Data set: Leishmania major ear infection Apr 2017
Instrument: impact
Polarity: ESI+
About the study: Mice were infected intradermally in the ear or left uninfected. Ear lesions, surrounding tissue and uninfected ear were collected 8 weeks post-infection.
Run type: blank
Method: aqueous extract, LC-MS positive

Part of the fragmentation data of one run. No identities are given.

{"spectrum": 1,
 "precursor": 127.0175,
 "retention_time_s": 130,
 "peakList": {"123.021": 58,"120.987": 100,"113.012": 32,"104.006": 59,"102.977": 232,"97.013": 68,"93.024": 50,"86.969": 48,"84.966": 999,"82.071": 99,"81.000": 39,"80.060": 40}}

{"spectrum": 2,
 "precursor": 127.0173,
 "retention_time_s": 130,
 "peakList": {"123.020": 32,"120.987": 205,"105.007": 37,"104.001": 114,"102.976": 210,"85.970": 60,"84.967": 999,"84.050": 37,"82.074": 51}}

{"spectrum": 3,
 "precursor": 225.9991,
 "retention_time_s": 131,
 "peakList": {"207.988": 105,"204.944": 130,"203.942": 336,"202.988": 111,"188.981": 186,"186.971": 197,"185.934": 97,"184.971": 397,"181.952": 139,"176.982": 117,"174.992": 999,"160.008": 111,"158.996": 219,"154.977": 105,"153.963": 97,"138.968": 128,"108.961": 180,"84.969": 130}}

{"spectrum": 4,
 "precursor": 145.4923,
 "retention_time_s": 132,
 "peakList": {"143.987": 59,"142.989": 999,"133.985": 300,"128.057": 36,"121.970": 35,"104.003": 112,"103.016": 58,"97.003": 37,"91.061": 37,"88.961": 31,"84.965": 95,"78.992": 42}}

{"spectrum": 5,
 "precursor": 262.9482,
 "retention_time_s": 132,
 "peakList": {"262.951": 445,"258.900": 255,"252.965": 999,"244.937": 344,"236.965": 325,"236.954": 248,"234.957": 675,"204.950": 414,"199.938": 305,"187.005": 248,"183.061": 216,"177.042": 235,"170.969": 235,"152.077": 248,"133.987": 274,"106.047": 197,"91.062": 248,"84.968": 630}}

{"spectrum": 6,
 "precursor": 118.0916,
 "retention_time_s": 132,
 "peakList": {"118.092": 440,"115.011": 82,"113.137": 59,"113.004": 365,"108.958": 69,"104.003": 999,"103.959": 145,"101.025": 66,"100.120": 69,"97.004": 174,"92.054": 36,"90.953": 118,"76.942": 95}}

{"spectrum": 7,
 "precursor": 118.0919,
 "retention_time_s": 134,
 "peakList": {"118.093": 119,"113.005": 137,"108.966": 36,"104.002": 999,"97.002": 158,"93.027": 51,"91.063": 102,"79.025": 81,"76.048": 104,"74.959": 74}}

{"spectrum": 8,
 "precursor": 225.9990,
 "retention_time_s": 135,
 "peakList": {"204.947": 318,"203.941": 641,"202.981": 245,"185.929": 189,"184.976": 535,"181.956": 279,"174.988": 999,"153.960": 248,"146.966": 194,"136.958": 422,"131.980": 183,"128.952": 200,"118.950": 298,"116.980": 194,"113.969": 236,"108.964": 239,"90.954": 191,"84.967": 175}}

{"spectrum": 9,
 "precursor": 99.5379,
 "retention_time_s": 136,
 "peakList": {"97.035": 418,"97.017": 191,"96.017": 999,"95.029": 154,"93.030": 264,"91.954": 206,"91.024": 176,"90.953": 705,"88.106": 213,"88.029": 845,"87.012": 500,"82.072": 191,"80.978": 154,"74.985": 198}}

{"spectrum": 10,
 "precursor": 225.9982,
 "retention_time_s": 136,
 "peakList": {"217.068": 123,"202.987": 141,"184.974": 999,"181.954": 468,"176.990": 172,"174.991": 936,"154.958": 179,"153.956": 151,"136.959": 538,"135.950": 257,"132.984": 176,"131.978": 422,"125.952": 204,"118.947": 426,"117.944": 144,"108.970": 123,"90.953": 253,"74.962": 271}}

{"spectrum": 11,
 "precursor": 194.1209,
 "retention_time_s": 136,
 "peakList": {"194.120": 290,"136.045": 30,"135.050": 999,"107.055": 700}}

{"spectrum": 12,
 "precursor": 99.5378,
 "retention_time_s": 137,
 "peakList": {"97.037": 264,"97.017": 429,"96.017": 999,"94.037": 264,"93.019": 215,"90.953": 974,"88.099": 297,"87.011": 859,"86.029": 239,"82.071": 429}}

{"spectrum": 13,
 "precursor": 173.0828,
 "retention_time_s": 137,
 "peakList": {"154.961": 100,"151.994": 79,"150.023": 229,"148.984": 83,"143.992": 76,"142.983": 279,"138.999": 181,"128.954": 83,"125.968": 145,"123.984": 81,"122.023": 83,"120.990": 107,"117.019": 134,"107.956": 100,"102.980": 124,"99.009": 138,"97.016": 167,"84.967": 999}}

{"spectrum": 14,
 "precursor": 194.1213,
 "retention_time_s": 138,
 "peakList": {"194.123": 262,"184.952": 32,"183.024": 43,"136.054": 47,"135.049": 999,"107.055": 546,"95.056": 50,"81.043": 30}}

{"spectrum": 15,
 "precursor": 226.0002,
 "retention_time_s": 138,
 "peakList": {"204.949": 164,"203.942": 114,"186.959": 103,"184.973": 532,"181.957": 112,"174.989": 999,"156.979": 134,"146.973": 110,"136.958": 194,"131.978": 168,"125.965": 144,"118.945": 250,"116.983": 146,"113.969": 112,"106.973": 116,"90.952": 127,"84.967": 131,"74.958": 103}}

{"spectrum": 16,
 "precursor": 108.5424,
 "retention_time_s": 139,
 "peakList": {"105.021": 152,"105.008": 87,"104.023": 55,"104.002": 147,"102.957": 55,"99.952": 104,"97.961": 65,"96.015": 999,"95.016": 70,"93.016": 70,"87.012": 488,"86.013": 89,"84.963": 63}}

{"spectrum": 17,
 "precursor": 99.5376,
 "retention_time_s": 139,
 "peakList": {"97.035": 145,"97.015": 51,"96.016": 999,"95.992": 70,"95.030": 59,"93.025": 91,"92.962": 46,"90.953": 354,"88.032": 260,"87.011": 209,"86.026": 158,"85.881": 48,"80.983": 72,"80.021": 48,"79.023": 83,"77.962": 62}}

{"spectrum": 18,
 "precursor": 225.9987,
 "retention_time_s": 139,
 "peakList": {"203.941": 514,"202.976": 113,"193.000": 429,"186.939": 113,"184.974": 999,"181.955": 223,"179.958": 169,"175.990": 172,"174.989": 852,"158.995": 308,"154.966": 164,"153.961": 305,"146.966": 271,"136.960": 299,"118.950": 189,"116.977": 119,"108.964": 361,"90.952": 124}}

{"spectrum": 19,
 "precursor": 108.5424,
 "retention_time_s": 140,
 "peakList": {"106.969": 55,"106.023": 48,"105.019": 316,"104.003": 107,"99.955": 133,"97.017": 97,"96.017": 999,"95.016": 143,"92.986": 71,"92.054": 43,"90.960": 133,"87.014": 342,"85.987": 69,"84.962": 48,"83.992": 100}}

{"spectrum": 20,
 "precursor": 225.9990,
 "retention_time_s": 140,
 "peakList": {"203.942": 341,"193.976": 105,"184.972": 999,"181.953": 186,"175.991": 163,"174.989": 929,"168.933": 108,"154.964": 122,"153.961": 181,"146.966": 224,"146.934": 114,"136.956": 265,"135.965": 125,"118.946": 108,"108.965": 149,"102.980": 192,"90.954": 256,"84.966": 201}}

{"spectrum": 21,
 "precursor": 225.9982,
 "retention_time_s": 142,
 "peakList": {"203.984": 128,"203.945": 158,"188.978": 120,"184.973": 492,"174.989": 999,"174.964": 140,"160.986": 92,"159.976": 105,"153.966": 129,"146.963": 112,"136.959": 129,"131.981": 234,"118.946": 128,"116.978": 142,"113.968": 135,"108.965": 186,"89.952": 97,"84.968": 115}}

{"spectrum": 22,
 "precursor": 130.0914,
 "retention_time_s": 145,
 "peakList": {"116.936": 77,"115.025": 79,"108.965": 79,"105.110": 70,"105.005": 99,"104.002": 114,"103.011": 230,"102.978": 114,"101.020": 72,"97.014": 999,"95.059": 138,"94.008": 70,"88.960": 151,"86.104": 125,"84.965": 209,"84.088": 220,"79.000": 110,"75.033": 119}}

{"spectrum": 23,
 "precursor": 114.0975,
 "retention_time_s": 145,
 "peakList": {"114.096": 999,"112.086": 129,"108.965": 189,"104.043": 34,"104.002": 181,"100.035": 97,"92.950": 68,"90.955": 518,"86.067": 647,"85.037": 29}}

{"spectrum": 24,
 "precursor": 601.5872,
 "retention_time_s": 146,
 "peakList": {"241.165": 77,"239.122": 123,"224.187": 77,"222.130": 77,"215.146": 101,"201.091": 130,"197.136": 87,"195.095": 76,"130.106": 87,"129.107": 526,"123.085": 108,"122.075": 111,"110.078": 708,"90.062": 78,"87.107": 105,"86.103": 392,"84.087": 999,"84.052": 170}}

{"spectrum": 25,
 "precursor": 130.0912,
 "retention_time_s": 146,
 "peakList": {"124.017": 70,"120.029": 100,"116.936": 68,"115.026": 70,"113.065": 79,"113.007": 72,"108.962": 116,"107.062": 70,"104.096": 93,"104.002": 68,"102.976": 106,"99.049": 113,"97.013": 999,"95.002": 63,"90.953": 61,"88.989": 82,"84.967": 154,"79.006": 193}}

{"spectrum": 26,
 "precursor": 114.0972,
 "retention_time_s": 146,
 "peakList": {"114.097": 999,"112.081": 59,"109.015": 52,"108.966": 583,"100.013": 170,"99.030": 86,"97.995": 98,"97.015": 44,"93.044": 47,"91.008": 64,"90.954": 384,"90.026": 69,"86.066": 610}}

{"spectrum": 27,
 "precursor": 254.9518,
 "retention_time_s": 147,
 "peakList": {"252.962": 545,"248.936": 144,"235.954": 134,"234.950": 320,"231.940": 126,"219.941": 169,"213.923": 129,"210.924": 139,"205.936": 146,"204.948": 528,"203.939": 999,"201.927": 488,"194.953": 191,"186.941": 196,"185.933": 134,"183.914": 211,"102.975": 134,"84.966": 164}}

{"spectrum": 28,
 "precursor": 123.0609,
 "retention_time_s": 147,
 "peakList": {"123.061": 999,"117.956": 80,"106.072": 100,"105.073": 73,"104.001": 193,"98.998": 143,"97.033": 196,"96.050": 232,"95.057": 86,"94.012": 110,"88.032": 319,"84.087": 116,"83.068": 93,"81.057": 236,"80.989": 123,"80.949": 100,"80.057": 923,"77.049": 93}}

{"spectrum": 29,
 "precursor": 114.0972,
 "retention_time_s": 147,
 "peakList": {"114.097": 496,"112.080": 101,"112.018": 80,"108.964": 530,"108.942": 36,"108.017": 40,"100.035": 67,"99.012": 67,"91.071": 67,"90.954": 999,"87.053": 69,"86.062": 136,"83.015": 87,"82.049": 51,"78.018": 54,"77.991": 49,"77.934": 31,"74.944": 76}}

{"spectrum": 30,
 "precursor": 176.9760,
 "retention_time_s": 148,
 "peakList": {"174.106": 155,"152.993": 226,"151.080": 217,"149.036": 171,"136.018": 159,"127.006": 155,"125.005": 263,"120.987": 171,"116.974": 217,"116.060": 163,"108.963": 142,"106.997": 230,"98.979": 146,"97.012": 268,"95.095": 146,"95.017": 999,"90.952": 230,"79.003": 205}}

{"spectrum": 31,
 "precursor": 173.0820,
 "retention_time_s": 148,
 "peakList": {"173.085": 537,"150.019": 185,"143.988": 162,"137.087": 176,"127.120": 185,"127.003": 194,"125.966": 171,"122.024": 550,"120.977": 204,"119.072": 162,"115.979": 231,"115.009": 231,"103.012": 166,"99.007": 268,"89.945": 227,"88.026": 310,"84.967": 999,"80.998": 185}}

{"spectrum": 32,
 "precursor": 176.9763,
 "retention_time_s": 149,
 "peakList": {"172.958": 185,"153.961": 140,"151.077": 272,"138.997": 178,"136.938": 250,"135.951": 140,"125.012": 227,"114.959": 140,"108.962": 227,"105.126": 136,"105.035": 140,"104.021": 148,"97.015": 261,"95.016": 999,"90.954": 125,"84.968": 371,"79.061": 208,"79.027": 170}}

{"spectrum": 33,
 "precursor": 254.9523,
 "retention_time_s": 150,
 "peakList": {"254.951": 213,"252.961": 332,"239.157": 459,"236.949": 280,"236.910": 132,"219.933": 191,"213.928": 391,"209.961": 132,"205.937": 280,"204.946": 285,"203.941": 999,"201.926": 208,"195.916": 255,"190.974": 153,"172.984": 191,"153.051": 221,"106.036": 136,"84.966": 196}}

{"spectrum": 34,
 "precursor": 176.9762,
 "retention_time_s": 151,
 "peakList": {"172.999": 95,"172.959": 212,"170.968": 203,"166.050": 89,"151.073": 191,"148.119": 92,"134.943": 98,"123.049": 89,"104.020": 86,"103.029": 86,"99.076": 83,"96.001": 95,"95.015": 999,"92.055": 95,"91.061": 104,"90.953": 98,"89.948": 101,"86.011": 188}}

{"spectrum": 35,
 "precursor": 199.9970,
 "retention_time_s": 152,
 "peakList": {"200.000": 276,"194.995": 999,"194.964": 161,"176.983": 976,"158.969": 135,"153.960": 263,"146.966": 323,"135.948": 395,"128.957": 502,"125.965": 182,"114.980": 122,"107.961": 154,"97.013": 260,"90.954": 351,"89.947": 130,"84.966": 187,"79.003": 198,"74.941": 203}}

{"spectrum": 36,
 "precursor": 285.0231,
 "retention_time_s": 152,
 "peakList": {"285.023": 103,"156.015": 252,"130.021": 84,"120.063": 33,"110.066": 202,"109.053": 38,"108.050": 843,"93.058": 55,"92.056": 999,"80.057": 137}}

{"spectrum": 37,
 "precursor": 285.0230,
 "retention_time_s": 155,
 "peakList": {"285.024": 99,"263.903": 38,"156.016": 384,"132.020": 64,"130.023": 94,"120.063": 65,"110.065": 231,"109.056": 37,"108.051": 997,"92.056": 999,"80.056": 147}}

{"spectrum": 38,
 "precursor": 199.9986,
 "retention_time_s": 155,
 "peakList": {"200.000": 318,"194.996": 999,"190.979": 157,"176.983": 751,"174.990": 265,"158.968": 300,"153.960": 276,"146.973": 210,"136.953": 150,"135.949": 283,"128.953": 290,"125.967": 161,"125.009": 230,"114.977": 185,"108.964": 241,"95.093": 168,"95.024": 164,"90.953": 203}}

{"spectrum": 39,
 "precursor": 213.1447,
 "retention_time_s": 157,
 "peakList": {"213.145": 456,"204.947": 110,"195.133": 198,"179.971": 101,"179.107": 94,"145.050": 479,"142.989": 166,"138.995": 120,"132.032": 129,"131.031": 232,"130.058": 113,"129.052": 999,"127.035": 69,"115.010": 69,"113.023": 552,"102.977": 295,"84.968": 506,"79.027": 138}}

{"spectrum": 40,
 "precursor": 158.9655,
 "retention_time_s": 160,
 "peakList": {"154.971": 132,"152.999": 104,"146.965": 149,"140.965": 90,"135.976": 87,"135.953": 236,"131.978": 123,"125.008": 314,"124.090": 95,"121.025": 95,"116.979": 121,"108.971": 95,"97.014": 999,"95.022": 84,"94.954": 87,"90.954": 123,"89.945": 152,"79.003": 157}}

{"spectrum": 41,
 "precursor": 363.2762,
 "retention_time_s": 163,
 "peakList": {"363.277": 93,"267.149": 103,"251.152": 98,"189.025": 66,"177.017": 74,"173.018": 68,"172.017": 74,"171.017": 999,"157.021": 149,"156.999": 145,"156.024": 153,"155.024": 699,"154.010": 84,"153.009": 215,"139.031": 76,"137.011": 109,"93.044": 100,"75.035": 160}}

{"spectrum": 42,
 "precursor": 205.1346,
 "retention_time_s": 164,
 "peakList": {"205.135": 999,"192.946": 102,"191.975": 85,"181.956": 65,"179.121": 68,"178.125": 440,"176.990": 90,"174.996": 68,"172.067": 186,"156.008": 73,"154.944": 90,"138.990": 186,"134.004": 87,"116.976": 68,"108.047": 68,"102.975": 150,"92.056": 65,"84.965": 175}}

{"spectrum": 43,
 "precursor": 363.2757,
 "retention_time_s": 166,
 "peakList": {"363.273": 65,"312.949": 36,"267.147": 67,"252.155": 65,"251.153": 101,"249.145": 36,"189.027": 83,"173.012": 38,"172.015": 87,"171.019": 999,"157.000": 102,"156.025": 56,"155.023": 408,"153.006": 187,"139.026": 42,"137.016": 81,"122.018": 32,"121.019": 56}}

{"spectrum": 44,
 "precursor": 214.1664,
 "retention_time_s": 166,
 "peakList": {"210.953": 108,"198.118": 120,"192.087": 97,"187.006": 202,"171.968": 88,"155.128": 114,"131.096": 94,"130.049": 122,"129.059": 157,"125.114": 108,"124.997": 94,"107.092": 102,"102.976": 410,"95.089": 85,"85.056": 94,"84.966": 999,"79.027": 492,"75.035": 165}}

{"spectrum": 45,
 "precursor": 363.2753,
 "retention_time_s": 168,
 "peakList": {"251.156": 64,"173.002": 76,"172.019": 172,"171.018": 999,"157.004": 162,"156.022": 30,"155.023": 507,"153.008": 153,"139.028": 40,"137.014": 130,"121.018": 79,"120.985": 48,"102.973": 33,"97.033": 37,"93.043": 33,"75.032": 37}}

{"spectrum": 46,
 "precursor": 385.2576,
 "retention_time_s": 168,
 "peakList": {"385.263": 189,"363.272": 70,"350.905": 81,"283.148": 64,"251.151": 143,"242.000": 83,"225.043": 74,"173.017": 138,"172.020": 121,"171.017": 999,"157.003": 279,"156.026": 115,"155.021": 347,"153.005": 89,"139.034": 90,"137.013": 158,"120.966": 72,"98.971": 70}}

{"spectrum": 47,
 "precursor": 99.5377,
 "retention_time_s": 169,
 "peakList": {"98.011": 305,"97.068": 171,"97.037": 460,"97.017": 454,"96.018": 999,"95.011": 134,"90.955": 577,"89.950": 219,"89.013": 224,"88.029": 807,"88.009": 310,"87.014": 566,"86.026": 139,"82.072": 411}}

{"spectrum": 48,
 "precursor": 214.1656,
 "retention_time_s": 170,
 "peakList": {"205.093": 199,"204.950": 240,"190.964": 145,"178.002": 216,"158.934": 133,"138.997": 141,"133.987": 145,"120.987": 207,"117.077": 195,"107.091": 124,"102.976": 373,"99.069": 141,"97.038": 278,"95.022": 460,"84.966": 514,"81.053": 141,"79.028": 999,"77.051": 129}}

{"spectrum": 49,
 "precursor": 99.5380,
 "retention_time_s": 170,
 "peakList": {"97.034": 289,"97.018": 553,"96.016": 999,"94.011": 113,"92.952": 113,"90.953": 877,"88.030": 78,"87.010": 646,"82.039": 132,"77.019": 186}}

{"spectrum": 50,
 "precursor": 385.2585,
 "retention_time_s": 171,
 "peakList": {"385.261": 82,"383.402": 55,"363.280": 85,"336.783": 51,"251.155": 133,"229.954": 66,"209.960": 56,"205.006": 56,"173.016": 67,"172.018": 63,"171.017": 999,"157.021": 157,"156.996": 53,"156.023": 97,"155.025": 397,"153.008": 52,"138.994": 86,"93.042": 63}}

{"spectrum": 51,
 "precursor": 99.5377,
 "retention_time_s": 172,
 "peakList": {"98.009": 231,"97.029": 191,"97.012": 64,"96.016": 999,"93.955": 156,"90.953": 237,"88.029": 277,"87.010": 704,"86.027": 468,"83.055": 139,"82.074": 260,"81.983": 110,"76.940": 150,"76.098": 69}}

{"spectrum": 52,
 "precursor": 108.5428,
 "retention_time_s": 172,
 "peakList": {"105.020": 77,"104.000": 111,"100.953": 84,"99.953": 145,"96.015": 999,"95.018": 202,"93.015": 98,"91.067": 91,"90.953": 121,"87.011": 138}}

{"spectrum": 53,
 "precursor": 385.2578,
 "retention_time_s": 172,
 "peakList": {"385.256": 85,"382.764": 63,"363.275": 104,"267.147": 64,"255.064": 50,"251.156": 52,"189.021": 77,"173.018": 137,"172.992": 49,"172.019": 58,"171.018": 999,"157.022": 67,"157.002": 86,"155.023": 389,"153.004": 108,"137.014": 102,"121.020": 55,"86.102": 64}}

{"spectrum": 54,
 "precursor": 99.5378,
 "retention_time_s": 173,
 "peakList": {"98.014": 107,"97.034": 781,"96.015": 999,"90.955": 389,"88.030": 114,"88.013": 175,"87.013": 260,"86.026": 107,"83.026": 96,"82.072": 121,"74.982": 57,"74.948": 111}}

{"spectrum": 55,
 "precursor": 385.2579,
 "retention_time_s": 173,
 "peakList": {"385.256": 75,"363.278": 67,"251.156": 66,"228.990": 49,"189.027": 93,"177.130": 53,"173.018": 40,"172.019": 92,"171.018": 999,"157.001": 128,"156.027": 39,"155.023": 365,"154.998": 49,"153.008": 98,"139.001": 40,"137.012": 106,"122.019": 66,"121.019": 67}}

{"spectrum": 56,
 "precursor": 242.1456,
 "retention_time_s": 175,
 "peakList": {"228.134": 351,"205.006": 243,"186.998": 283,"181.074": 173,"172.985": 245,"172.071": 225,"171.018": 301,"168.988": 171,"154.972": 191,"134.011": 169,"133.012": 871,"125.016": 446,"124.009": 999,"116.011": 358,"115.003": 403,"93.046": 196,"79.029": 288,"77.046": 218}}

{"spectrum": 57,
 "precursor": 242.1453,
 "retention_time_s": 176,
 "peakList": {"228.991": 242,"228.134": 562,"219.130": 235,"205.010": 276,"190.993": 273,"186.999": 805,"181.076": 440,"172.982": 280,"172.075": 709,"171.014": 379,"168.993": 610,"155.024": 245,"154.970": 232,"133.013": 999,"124.008": 737,"116.012": 521,"79.029": 488,"77.047": 426}}

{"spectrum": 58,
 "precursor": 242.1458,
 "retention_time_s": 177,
 "peakList": {"237.141": 203,"228.133": 500,"219.130": 193,"186.997": 400,"181.076": 398,"172.985": 262,"172.075": 270,"171.020": 377,"168.990": 243,"154.974": 230,"136.963": 241,"133.013": 999,"125.014": 534,"124.008": 668,"118.955": 241,"116.014": 293,"115.006": 201,"77.048": 159}}

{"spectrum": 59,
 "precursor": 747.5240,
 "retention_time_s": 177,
 "peakList": {"570.615": 83,"440.821": 82,"387.258": 196,"386.260": 393,"385.260": 999,"305.191": 93,"209.140": 79,"190.971": 93,"170.066": 85,"136.083": 111,"129.105": 237,"120.085": 207,"110.078": 213,"95.056": 85,"89.066": 115,"86.103": 192,"84.087": 225,"84.052": 112}}

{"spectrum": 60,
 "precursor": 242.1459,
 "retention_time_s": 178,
 "peakList": {"237.139": 212,"229.139": 162,"228.133": 999,"205.008": 162,"186.999": 258,"181.077": 214,"172.984": 267,"172.074": 194,"171.016": 131,"171.002": 155,"168.994": 137,"154.972": 117,"133.014": 476,"125.015": 345,"124.008": 946,"116.012": 367,"115.006": 209,"77.048": 133}}

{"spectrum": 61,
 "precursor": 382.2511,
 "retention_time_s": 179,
 "peakList": {"314.696": 54,"305.191": 109,"251.154": 60,"248.980": 45,"244.990": 48,"232.989": 39,"189.026": 91,"186.997": 57,"173.023": 51,"172.022": 129,"171.018": 999,"156.999": 103,"155.024": 249,"154.008": 51,"153.008": 153,"137.011": 57,"121.014": 47,"93.040": 50}}

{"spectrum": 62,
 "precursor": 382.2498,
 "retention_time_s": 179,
 "peakList": {"382.246": 91,"363.283": 68,"314.703": 55,"306.186": 69,"258.140": 55,"251.153": 129,"248.978": 45,"174.012": 46,"172.018": 88,"171.019": 999,"157.002": 47,"155.024": 406,"153.008": 77,"138.023": 50,"137.013": 125,"133.016": 46,"124.007": 76,"75.032": 68}}

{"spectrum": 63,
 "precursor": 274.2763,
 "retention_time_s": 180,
 "peakList": {"274.276": 999,"256.269": 98,"253.119": 67,"252.966": 282,"250.143": 163,"234.956": 271,"229.946": 61,"212.891": 58,"201.930": 61,"175.007": 74,"173.001": 63,"171.018": 99,"150.965": 60,"136.987": 58,"115.005": 61,"113.068": 56,"106.095": 78,"88.082": 146}}

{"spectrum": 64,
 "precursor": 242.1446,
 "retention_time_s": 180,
 "peakList": {"237.135": 154,"228.134": 626,"190.993": 150,"186.996": 374,"173.070": 114,"172.983": 167,"172.072": 372,"171.018": 268,"155.023": 134,"154.973": 303,"152.994": 208,"136.961": 204,"134.002": 112,"133.012": 804,"125.016": 712,"124.009": 999,"116.011": 452,"77.049": 464}}

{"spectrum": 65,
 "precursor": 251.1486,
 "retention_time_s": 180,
 "peakList": {"249.004": 150,"242.945": 244,"228.136": 267,"203.942": 244,"172.009": 180,"171.019": 999,"157.000": 207,"155.020": 173,"154.971": 169,"153.010": 165,"134.004": 146,"133.005": 195,"131.980": 199,"124.010": 274,"113.971": 150,"95.019": 165,"93.041": 282,"79.030": 184}}

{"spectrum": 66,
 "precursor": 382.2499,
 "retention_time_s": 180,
 "peakList": {"382.250": 64,"305.193": 109,"251.156": 81,"230.967": 70,"214.984": 64,"189.025": 104,"186.997": 55,"172.998": 55,"172.019": 84,"171.018": 999,"157.003": 142,"155.025": 384,"154.998": 65,"153.006": 157,"137.013": 138,"133.012": 85,"93.044": 85,"75.035": 68}}

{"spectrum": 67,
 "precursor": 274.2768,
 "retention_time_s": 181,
 "peakList": {"274.276": 999,"272.265": 152,"252.966": 437,"244.988": 187,"234.954": 484,"182.978": 129,"173.015": 238,"171.016": 140,"155.024": 304,"154.066": 125,"139.006": 129,"118.981": 230,"118.962": 125,"111.015": 125,"95.021": 164,"93.074": 129,"93.045": 125,"88.083": 183}}

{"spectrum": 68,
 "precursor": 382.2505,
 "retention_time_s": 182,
 "peakList": {"363.275": 50,"314.198": 85,"305.193": 75,"251.148": 48,"244.981": 55,"230.969": 51,"202.074": 43,"189.026": 82,"172.016": 79,"171.018": 999,"168.988": 44,"157.002": 142,"155.024": 430,"155.003": 43,"153.005": 126,"137.014": 121,"121.020": 43,"93.043": 44}}

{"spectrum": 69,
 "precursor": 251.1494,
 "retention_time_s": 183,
 "peakList": {"249.106": 173,"228.971": 155,"203.939": 170,"173.014": 250,"172.985": 181,"172.017": 202,"171.018": 999,"158.010": 176,"155.022": 530,"153.008": 297,"141.006": 173,"137.016": 170,"134.007": 196,"133.003": 210,"131.006": 230,"124.007": 248,"116.978": 276,"77.049": 222}}

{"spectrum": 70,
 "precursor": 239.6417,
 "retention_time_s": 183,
 "peakList": {"237.029": 265,"228.132": 817,"186.998": 319,"172.982": 278,"172.072": 738,"171.005": 456,"168.990": 394,"155.028": 240,"154.973": 456,"145.033": 261,"133.012": 999,"132.969": 253,"125.015": 713,"124.008": 730,"116.009": 721,"115.005": 522,"79.028": 402,"77.049": 357}}

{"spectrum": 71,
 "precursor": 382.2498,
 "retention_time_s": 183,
 "peakList": {"363.279": 117,"305.695": 69,"251.153": 86,"248.978": 104,"228.996": 69,"226.975": 57,"189.025": 55,"173.015": 113,"172.995": 82,"172.022": 79,"171.019": 999,"157.006": 84,"155.024": 454,"153.004": 78,"137.013": 95,"124.012": 61,"121.018": 56,"75.034": 94}}

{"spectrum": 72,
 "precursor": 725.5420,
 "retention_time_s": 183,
 "peakList": {"365.281": 31,"364.278": 90,"363.277": 313,"267.144": 73,"252.152": 31,"251.150": 180,"189.030": 58,"173.018": 49,"172.018": 105,"171.018": 999,"157.002": 40,"156.023": 33,"155.024": 325,"153.008": 187,"139.030": 34,"137.015": 92,"121.020": 43}}

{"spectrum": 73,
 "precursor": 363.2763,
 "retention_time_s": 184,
 "peakList": {"363.277": 51,"251.151": 56,"189.028": 50,"173.013": 61,"172.018": 68,"171.018": 999,"157.005": 127,"156.023": 48,"155.024": 367,"154.008": 32,"153.008": 161,"139.029": 46,"137.013": 118,"121.019": 46,"93.043": 39}}

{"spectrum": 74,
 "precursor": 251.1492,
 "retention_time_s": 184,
 "peakList": {"244.971": 309,"204.949": 286,"181.077": 215,"172.023": 280,"171.017": 999,"168.951": 166,"157.002": 160,"155.022": 260,"154.010": 160,"153.005": 211,"150.983": 176,"140.007": 189,"134.006": 238,"133.008": 322,"131.979": 225,"116.015": 283,"93.042": 482,"77.048": 192}}
